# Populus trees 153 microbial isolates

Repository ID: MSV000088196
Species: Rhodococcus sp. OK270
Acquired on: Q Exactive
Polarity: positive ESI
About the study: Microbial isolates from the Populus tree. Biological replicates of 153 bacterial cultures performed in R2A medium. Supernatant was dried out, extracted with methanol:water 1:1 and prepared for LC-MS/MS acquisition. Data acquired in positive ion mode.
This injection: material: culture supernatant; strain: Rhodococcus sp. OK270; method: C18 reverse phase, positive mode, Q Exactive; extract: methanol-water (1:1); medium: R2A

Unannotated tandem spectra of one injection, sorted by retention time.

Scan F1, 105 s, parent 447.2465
top (above 50% of base peak): [229.1187 173.1287]
high (20-50%): [201.1236 183.1131]
mid (5-20%): [247.1293 230.1223 330.1664]
low (below 5%): [211.1081 118.0864 174.1320 129.1024 181.0974]

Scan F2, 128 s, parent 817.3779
top (above 50% of base peak): [817.3780]
high (20-50%): [569.2407 499.2353]
mid (5-20%): [587.2515 541.2454 481.2245 545.2404 771.3724 527.2302]
low (below 5%): [570.2443 528.2101 673.2875 772.3736 799.3679]

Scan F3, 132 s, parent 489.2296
top (above 50% of base peak): [245.1138]
high (20-50%): [217.1339]
mid (5-20%): [259.0929 231.1707 241.0823 246.1172]
low (below 5%): [342.1665 392.1821 231.0979 243.1344 120.0809]

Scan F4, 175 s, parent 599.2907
top (above 50% of base peak): [599.2909]
high (20-50%): [309.1424]
mid (5-20%): [313.1373]
low (below 5%): [495.2432 555.2642 399.1746 310.1459 314.1406 129.1024 496.2478 554.2686 136.0759]

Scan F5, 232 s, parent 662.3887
top (above 50% of base peak): [277.1662]
high (20-50%): [234.1240 390.2505 249.1713]
mid (5-20%): [229.1550 278.1699 362.2554 342.2392]
low (below 5%): [391.2536]

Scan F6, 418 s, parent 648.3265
top (above 50% of base peak): [339.2899]
high (20-50%): [156.0422 155.0106]
mid (5-20%): [475.2825 340.2932 265.2531]
low (below 5%): [123.0804 476.2845]

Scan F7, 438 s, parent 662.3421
top (above 50% of base peak): [353.3054]
high (20-50%): [156.0422 155.0107]
mid (5-20%): [354.3089 489.2981 279.2687]
low (below 5%): [261.2579 109.1012 121.1012 113.0596 123.0805 490.3010]

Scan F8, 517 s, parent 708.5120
top (above 50% of base peak): [551.3291 607.3921 495.2667]
high (20-50%): [552.3326 608.3956]
mid (5-20%): [663.4549 496.2699]
low (below 5%): [664.4584 439.2034]

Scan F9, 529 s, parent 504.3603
top (above 50% of base peak): [347.1776 403.2404]
mid (5-20%): [348.1808 459.3028 404.2433 291.1144]
low (below 5%): [123.0806 403.2667 113.0601]
